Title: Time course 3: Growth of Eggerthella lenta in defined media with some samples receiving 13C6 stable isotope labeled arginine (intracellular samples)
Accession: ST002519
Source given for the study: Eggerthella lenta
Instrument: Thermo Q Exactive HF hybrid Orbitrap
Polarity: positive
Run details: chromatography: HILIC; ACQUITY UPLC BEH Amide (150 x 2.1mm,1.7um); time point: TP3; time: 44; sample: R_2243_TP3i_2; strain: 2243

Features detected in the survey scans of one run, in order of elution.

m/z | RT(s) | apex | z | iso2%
141.9281 | 314 | 5.7e4 | - | -
239.1495 | 314 | 5.5e4 | - | -
112.0758 | 314 | 5.1e4 | - | -
142.0006 | 314 | 3.9e4 | - | -
99.0138 | 315 | 1.2e5 | - | -
96.9611 | 315 | 9.9e4 | - | -
197.1683 | 315 | 9.4e4 | - | -
214.1327 | 315 | 5.7e4 | - | -
115.0949 | 315 | 4.6e4 | - | -
179.0643 | 315 | 3.8e4 | - | -
97.0761 | 315 | 9.2e4 | - | -
103.0867 | 315 | 4.2e4 | - | -
213.2071 | 316 | 7.9e4 | - | -
209.0923 | 316 | 6.3e4 | - | -
276.8973 | 316 | 3.8e4 | - | -
73.0649 | 316 | 3.3e5 | - | -
214.0432 | 316 | 5.6e4 | - | -
208.1699 | 316 | 4.8e4 | - | -
231.1029 | 316 | 4.6e4 | - | -
129.0659 | 316 | 4.2e4 | - | -
320.2071 | 317 | 2.1e5 | - | -
204.0864 | 317 | 1.2e5 | - | -
215.1039 | 317 | 8.9e4 | - | -
125.0905 | 317 | 8.0e4 | - | -
224.9884 | 317 | 4.3e4 | - | -
628.8845 | 317 | 4.2e4 | - | -
214.1498 | 318 | 2.9e5 | - | -
214.0673 | 318 | 2.1e5 | - | -
144.1384 | 318 | 4.7e4 | - | -
200.0746 | 318 | 4.0e4 | - | -
78.0423 | 318 | 5.3e4 | - | -
146.0966 | 318 | 3.9e4 | - | -
214.1397 | 319 | 6.0e4 | - | -
246.1709 | 319 | 5.0e4 | - | -
300.8975 | 319 | 4.2e4 | - | -
141.9290 | 319 | 3.9e4 | - | -
462.1470 | 319 | 4.1e4 | - | -
214.0568 | 320 | 8.1e4 | - | -
128.0820 | 320 | 4.5e4 | - | -
99.0138 | 321 | 1.0e5 | - | -
178.1595 | 321 | 4.1e4 | - | -
215.0355 | 321 | 3.9e4 | - | -
143.9592 | 321 | 4.0e5 | - | -
196.1615 | 321 | 2.2e5 | - | -
150.0585 | 321 | 1.3e5 | - | -
141.9533 | 321 | 1.2e5 | - | -
130.0500 | 321 | 9.0e4 | - | -
214.9776 | 321 | 8.7e4 | - | -
218.1537 | 321 | 6.8e4 | - | -
198.1599 | 321 | 6.2e4 | - | -
213.9747 | 321 | 5.0e4 | - | -
141.9901 | 321 | 5.0e4 | - | -
227.2196 | 321 | 4.7e4 | - | -
143.1181 | 322 | 5.1e4 | - | -
99.0554 | 322 | 4.5e4 | - | -
154.9670 | 322 | 4.5e4 | - | -
302.1964 | 322 | 1.9e5 | - | -
196.1521 | 322 | 5.3e4 | - | -
230.2476 | 322 | 4.6e4 | - | -
313.9289 | 322 | 3.9e4 | - | -
198.1957 | 323 | 8.4e4 | - | -
195.1234 | 323 | 7.4e4 | - | -
392.2467 | 323 | 7.3e4 | - | -
277.8603 | 323 | 7.2e4 | - | -
158.0813 | 323 | 4.4e4 | - | -
289.1579 | 323 | 4.3e4 | - | -
258.1704 | 323 | 2.3e5 | - | -
650.3964 | 323 | 6.2e4 | - | -
93.0404 | 323 | 4.2e4 | - | -
158.1654 | 323 | 3.7e4 | - | -
214.1474 | 324 | 3.2e5 | 1 | -
214.0287 | 324 | 2.1e5 | - | -
214.1191 | 324 | 1.6e5 | - | -
215.1044 | 324 | 1.0e5 | - | -
214.0531 | 324 | 7.1e4 | - | -
231.1299 | 324 | 6.0e4 | - | -
196.1457 | 325 | 3.8e4 | - | -
562.3436 | 325 | 5.5e4 | - | -
98.9843 | 325 | 4.9e4 | - | -
158.0194 | 325 | 4.7e4 | - | -
127.0729 | 326 | 2.3e5 | - | -
293.1911 | 326 | 1.5e5 | 2 | -
214.2048 | 326 | 5.9e4 | - | -
196.1215 | 326 | 5.1e4 | - | -
276.8974 | 326 | 4.1e4 | - | -
213.9723 | 326 | 4.1e4 | - | -
99.0138 | 326 | 1.2e5 | - | -
85.1323 | 326 | 9.8e4 | - | -
197.1682 | 326 | 9.4e4 | - | -
214.0483 | 326 | 6.7e4 | - | -
226.0904 | 326 | 5.9e4 | - | -
194.1181 | 326 | 5.1e4 | - | -
584.3569 | 327 | 7.4e4 | - | -
183.9852 | 327 | 7.0e4 | - | -
184.1446 | 327 | 4.6e4 | - | -
208.1699 | 327 | 3.8e4 | - | -
371.3159 | 328 | 5.2e4 | - | -
195.9936 | 328 | 4.3e4 | - | -
218.0844 | 328 | 4.0e4 | - | -
134.0813 | 329 | 1.0e5 | - | -
228.1053 | 329 | 4.0e5 | 1 | -
143.9592 | 329 | 2.7e5 | - | -
126.0551 | 329 | 2.3e5 | - | -
76.0758 | 329 | 2.1e5 | - | -
214.9724 | 329 | 1.6e5 | - | -
213.2124 | 329 | 1.5e5 | - | -
141.9533 | 329 | 9.5e4 | - | -
214.0427 | 329 | 5.3e4 | - | -
130.1089 | 329 | 4.7e4 | - | -
159.0267 | 330 | 5.0e4 | - | -
218.0911 | 330 | 4.7e4 | - | -
197.1682 | 330 | 8.1e4 | - | -
196.1525 | 330 | 7.6e4 | - | -
103.0543 | 330 | 4.3e4 | - | -
200.0742 | 331 | 5.2e4 | - | -
78.0423 | 331 | 4.5e4 | - | -
241.2281 | 331 | 4.0e4 | - | -
214.0673 | 332 | 2.1e5 | - | -
110.0602 | 332 | 6.2e4 | - | -
196.1866 | 332 | 5.2e4 | - | -
231.1030 | 332 | 5.2e4 | - | -
158.0196 | 332 | 4.8e4 | - | -
198.1769 | 332 | 2.6e5 | - | -
61.0399 | 332 | 2.4e5 | - | -
293.1910 | 332 | 1.3e5 | - | -
60.0576 | 332 | 1.2e5 | - | -
214.1268 | 332 | 7.7e4 | - | -
306.1913 | 332 | 7.6e4 | - | -
366.7984 | 332 | 4.5e4 | - | -
214.2099 | 333 | 4.2e4 | - | -
214.0603 | 334 | 6.7e4 | - | -
90.0914 | 335 | 6.4e5 | - | -
196.1799 | 335 | 2.1e5 | - | -
434.7808 | 335 | 1.1e5 | 2 | -
198.1960 | 335 | 9.0e4 | - | -
197.1681 | 335 | 1.1e5 | - | -
141.9529 | 335 | 9.3e4 | - | -
146.1177 | 336 | 2.1e5 | - | -
148.0429 | 336 | 1.4e5 | - | -
215.1049 | 336 | 1.2e5 | - | -
158.0242 | 336 | 9.5e4 | - | -
196.1518 | 336 | 7.7e4 | - | -
214.1225 | 336 | 5.4e4 | - | -
78.0422 | 336 | 5.4e4 | - | -
158.0345 | 336 | 4.5e4 | - | -
300.2021 | 336 | 4.5e4 | - | -
432.8225 | 336 | 3.7e4 | - | -
60.0576 | 337 | 1.5e5 | - | -
214.1155 | 338 | 1.2e5 | - | -
196.1530 | 338 | 6.0e4 | - | -
214.1513 | 338 | 1.5e5 | - | -
213.9760 | 338 | 5.0e4 | - | -
214.0295 | 339 | 2.8e5 | - | -
142.0040 | 339 | 1.9e5 | - | -
254.2233 | 339 | 5.2e4 | - | -
100.0777 | 339 | 4.7e4 | - | -
199.1810 | 339 | 5.7e5 | 1 | -
135.1144 | 339 | 5.6e4 | - | -
78.0421 | 339 | 4.7e4 | - | -
127.1231 | 339 | 4.1e4 | - | -
99.0136 | 340 | 5.6e4 | - | -
320.8841 | 340 | 4.4e4 | - | -
256.1003 | 340 | 9.1e4 | - | -
131.0947 | 340 | 7.1e4 | - | -
183.9849 | 340 | 5.1e4 | - | -
118.0681 | 340 | 4.8e4 | - | -
437.7966 | 340 | 3.9e4 | - | -
434.7808 | 341 | 8.5e4 | - | -
188.9792 | 341 | 5.1e4 | - | -
104.1071 | 342 | 3.1e5 | - | -
217.0980 | 342 | 7.3e4 | - | -
214.0455 | 342 | 5.8e4 | - | -
206.0668 | 342 | 3.7e4 | - | -
134.1177 | 342 | 5.7e5 | 1 | -
279.1820 | 342 | 2.0e5 | - | -
214.0522 | 342 | 8.4e4 | - | -
214.1295 | 342 | 7.7e4 | - | -
231.1028 | 342 | 5.1e4 | - | -
343.2121 | 342 | 4.1e4 | - | -
214.1158 | 343 | 1.0e5 | - | -
100.9322 | 343 | 1.0e5 | - | -
152.0475 | 343 | 7.2e4 | - | -
60.0446 | 344 | 6.0e5 | 1 | -
61.0399 | 344 | 2.4e5 | - | -
196.1448 | 344 | 3.7e4 | - | -
214.9778 | 344 | 9.2e4 | - | -
213.2073 | 344 | 8.4e4 | - | -
214.1261 | 344 | 8.2e4 | - | -
241.2041 | 345 | 4.3e5 | 2 | -
198.1769 | 345 | 2.5e5 | - | -
112.0506 | 345 | 9.1e4 | - | -
233.1220 | 345 | 7.4e4 | - | -
196.2190 | 345 | 7.0e4 | - | -
179.0643 | 345 | 4.5e4 | - | -
214.1054 | 345 | 4.8e5 | - | -
213.2131 | 345 | 1.4e5 | - | -
267.1742 | 345 | 9.4e4 | - | -
197.1683 | 345 | 8.6e4 | - | -
196.1836 | 345 | 8.6e4 | - | -
214.0604 | 345 | 8.5e4 | - | -
141.9525 | 345 | 8.2e4 | - | -
355.8768 | 345 | 6.3e4 | - | -
112.1122 | 345 | 5.0e4 | - | -
217.1293 | 345 | 4.3e4 | - | -
322.0410 | 345 | 3.9e4 | - | -
90.0915 | 346 | 1.9e5 | - | -
266.1531 | 346 | 7.5e4 | - | -
280.1692 | 346 | 4.6e4 | - | -
204.1139 | 346 | 4.1e4 | - | -
214.0704 | 347 | 3.3e5 | - | -
196.1524 | 347 | 6.6e4 | - | -
74.0602 | 348 | 2.9e5 | - | -
141.9680 | 348 | 5.6e4 | - | -
152.0708 | 349 | 4.6e4 | - | -
141.1025 | 349 | 3.8e4 | - | -
132.1047 | 349 | 3.8e4 | - | -
214.1447 | 350 | 2.6e5 | - | -
276.1465 | 350 | 1.3e5 | - | -
100.9322 | 350 | 7.9e4 | - | -
231.1030 | 350 | 6.5e4 | - | -
158.0197 | 350 | 4.7e4 | - | -
294.1736 | 350 | 4.2e4 | - | -
213.9679 | 350 | 3.8e4 | - | -
214.0569 | 352 | 7.6e4 | - | -
214.1513 | 352 | 1.3e5 | - | -
198.1769 | 353 | 2.2e5 | - | -
214.0639 | 353 | 1.2e5 | - | -
83.0605 | 353 | 9.9e4 | - | -
402.2340 | 353 | 6.4e4 | - | -
195.1232 | 353 | 6.0e4 | - | -
231.1290 | 353 | 5.2e4 | - | -
277.1389 | 353 | 4.3e4 | - | -
77.0390 | 354 | 5.9e5 | - | -
118.0681 | 354 | 6.0e4 | - | -
77.0374 | 354 | 8.5e4 | - | -
358.2076 | 355 | 7.1e4 | - | -
112.0507 | 355 | 6.3e4 | - | -
584.8588 | 355 | 3.8e4 | - | -
161.0923 | 355 | 1.4e5 | - | -
214.0317 | 357 | 3.3e5 | - | -
214.0671 | 357 | 3.0e5 | - | -
214.1155 | 357 | 2.2e5 | - | -
314.1811 | 357 | 1.3e5 | - | -
215.1038 | 357 | 1.2e5 | - | -
95.9735 | 357 | 8.2e4 | - | -
194.1387 | 357 | 3.8e4 | - | -
77.0390 | 357 | 6.4e5 | 1 | -
197.1685 | 357 | 8.5e4 | - | -
214.1375 | 357 | 6.8e4 | - | -
154.1088 | 357 | 6.7e4 | - | -
213.9723 | 357 | 4.4e4 | - | -
214.2111 | 357 | 4.1e4 | - | -
214.1319 | 358 | 6.0e4 | - | -
214.2040 | 358 | 5.0e4 | - | -
172.1195 | 359 | 7.8e4 | - | -
159.1495 | 359 | 9.5e4 | - | -
214.0535 | 359 | 6.4e4 | - | -
100.9323 | 360 | 8.3e4 | - | -
197.1669 | 360 | 7.7e4 | - | -
106.0864 | 360 | 7.6e4 | - | -
324.1843 | 360 | 5.8e4 | - | -
170.1290 | 360 | 5.0e4 | - | -
226.0903 | 360 | 5.0e4 | - | -
141.9517 | 360 | 4.0e4 | - | -
214.1091 | 361 | 4.4e5 | 1 | -
198.1768 | 361 | 2.5e5 | - | -
60.0576 | 361 | 1.1e5 | - | -
196.1872 | 361 | 8.8e4 | - | -
188.9793 | 361 | 4.2e4 | - | -
225.2052 | 361 | 3.9e4 | - | -
154.0446 | 361 | 3.8e4 | - | -
196.1805 | 362 | 2.2e5 | - | -
198.1959 | 362 | 8.3e4 | - | -
231.1297 | 362 | 7.6e4 | - | -
141.9654 | 362 | 6.1e4 | - | -
234.9563 | 362 | 5.4e4 | - | -
196.2182 | 362 | 5.1e4 | - | -
182.9950 | 362 | 4.1e4 | - | -
215.1051 | 362 | 1.2e5 | - | -
196.1559 | 362 | 9.4e4 | - | -
209.0923 | 362 | 4.7e4 | - | -
112.0758 | 362 | 4.3e4 | - | -
60.0640 | 363 | 3.6e5 | - | -
214.0349 | 363 | 3.0e5 | - | -
214.1120 | 363 | 2.8e5 | - | -
214.0602 | 363 | 1.2e5 | - | -
273.2073 | 363 | 9.1e4 | - | -
265.1776 | 363 | 8.5e4 | - | -
240.2069 | 363 | 6.1e4 | - | -
84.0446 | 363 | 5.6e4 | - | -
606.3700 | 363 | 4.4e4 | - | -
214.1517 | 364 | 9.3e4 | - | -
196.1192 | 364 | 6.9e4 | - | -
195.1232 | 364 | 5.1e4 | - | -
132.1132 | 364 | 4.6e4 | - | -
320.8841 | 364 | 4.6e4 | - | -
214.2108 | 364 | 4.2e4 | - | -
224.1284 | 364 | 2.9e5 | - | -
217.0980 | 364 | 7.1e4 | - | -
72.9372 | 365 | 1.6e5 | - | -
90.0915 | 365 | 1.3e5 | - | -
237.1603 | 365 | 9.6e4 | - | -
214.0396 | 365 | 6.4e4 | - | -
159.0267 | 365 | 6.0e4 | - | -
628.3827 | 365 | 4.2e4 | 2 | -
214.9724 | 365 | 1.5e5 | - | -
235.1187 | 365 | 1.3e5 | - | -
214.0276 | 366 | 9.1e4 | - | -
258.1271 | 366 | 7.6e4 | - | -
310.1683 | 366 | 3.8e4 | - | -
214.1226 | 367 | 9.3e4 | - | -
77.0390 | 368 | 6.4e5 | - | -
362.7596 | 368 | 1.3e5 | - | -
384.7726 | 369 | 4.6e5 | 2 | -
256.8511 | 369 | 1.4e5 | 3 | -
158.0240 | 369 | 1.1e5 | - | -
214.0560 | 369 | 6.7e4 | - | -
158.0195 | 369 | 4.4e4 | - | -
120.1019 | 370 | 5.3e5 | 1 | -
351.2439 | 370 | 1.9e5 | 3 | -
336.5682 | 370 | 7.5e4 | - | -
214.1260 | 371 | 7.1e4 | - | -
213.8669 | 371 | 4.4e4 | - | -
77.0390 | 371 | 6.4e5 | - | -
221.1702 | 371 | 4.3e5 | 2 | -
198.1769 | 371 | 2.6e5 | - | -
526.3620 | 371 | 1.4e5 | 2 | -
98.0714 | 371 | 1.1e5 | - | -
130.0977 | 371 | 1.0e5 | - | -
137.0460 | 371 | 9.9e4 | - | -
215.1511 | 371 | 4.1e4 | - | -
106.0499 | 371 | 4.0e4 | - | -
72.9372 | 372 | 1.0e5 | - | -
445.6365 | 372 | 9.5e4 | - | -
77.0374 | 372 | 8.6e4 | - | -
61.0529 | 372 | 1.7e5 | - | -
214.1190 | 373 | 9.5e4 | - | -
485.3592 | 374 | 7.0e4 | - | -
75.0999 | 374 | 5.4e5 | - | -
90.0551 | 374 | 3.4e5 | - | -
73.0762 | 374 | 2.5e5 | - | -
239.1387 | 374 | 1.6e5 | - | -
170.0926 | 374 | 1.3e5 | - | -
199.1574 | 374 | 7.1e4 | - | -
445.9708 | 374 | 5.8e4 | - | -
78.0421 | 374 | 4.4e4 | - | -
536.1658 | 374 | 3.8e4 | - | -
197.1682 | 375 | 8.5e4 | - | -
74.1080 | 375 | 5.2e4 | - | -
214.1460 | 375 | 3.3e5 | - | -
214.0352 | 375 | 2.4e5 | - | -
196.2212 | 375 | 7.2e4 | - | -
231.1029 | 375 | 6.7e4 | - | -
225.1231 | 376 | 1.7e5 | - | -
231.1300 | 376 | 7.0e4 | - | -
207.1129 | 376 | 5.3e4 | - | -
114.0663 | 377 | 1.3e5 | - | -
198.1955 | 377 | 7.3e4 | - | -
214.1297 | 377 | 7.1e4 | - | -
200.0744 | 377 | 6.2e4 | - | -
320.8845 | 377 | 3.8e4 | - | -
133.0319 | 377 | 4.0e4 | - | -
121.0397 | 377 | 3.8e4 | - | -
214.0401 | 378 | 5.2e4 | - | -
90.0551 | 379 | 3.7e5 | - | -
150.0584 | 379 | 1.2e5 | - | -
214.0603 | 379 | 1.0e5 | - | -
142.0040 | 379 | 1.7e5 | - | -
261.1270 | 379 | 1.5e5 | - | -
111.0918 | 379 | 1.3e5 | - | -
185.1654 | 379 | 5.2e4 | - | -
159.0267 | 379 | 5.1e4 | - | -
462.1470 | 379 | 4.2e4 | - | -
239.1496 | 379 | 4.1e4 | - | -
209.0922 | 379 | 4.0e4 | - | -
60.0559 | 381 | 4.8e5 | - | -
196.1209 | 381 | 6.2e4 | - | -
213.9750 | 381 | 5.4e4 | - | -
215.0355 | 381 | 3.9e4 | - | -
214.1123 | 381 | 2.3e5 | - | -
239.1387 | 381 | 9.1e4 | - | -
197.1293 | 381 | 6.0e4 | - | -
240.2068 | 381 | 5.9e4 | - | -
214.1348 | 381 | 5.6e4 | - | -
198.1960 | 382 | 7.1e4 | - | -
193.9300 | 382 | 5.3e4 | - | -
270.1551 | 382 | 1.4e5 | - | -
86.0601 | 382 | 1.3e5 | - | -
136.0970 | 382 | 7.9e4 | - | -
253.1279 | 382 | 7.2e4 | - | -
214.0704 | 383 | 2.9e5 | - | -
173.1285 | 383 | 1.1e5 | - | -
214.9776 | 383 | 7.9e4 | - | -
118.0680 | 383 | 5.2e4 | - | -
214.1156 | 384 | 1.3e5 | - | -
214.0522 | 384 | 6.2e4 | - | -
214.1494 | 384 | 2.3e5 | - | -
152.0568 | 384 | 6.0e4 | - | -
214.2111 | 384 | 4.8e4 | - | -
198.1769 | 386 | 2.4e5 | - | -
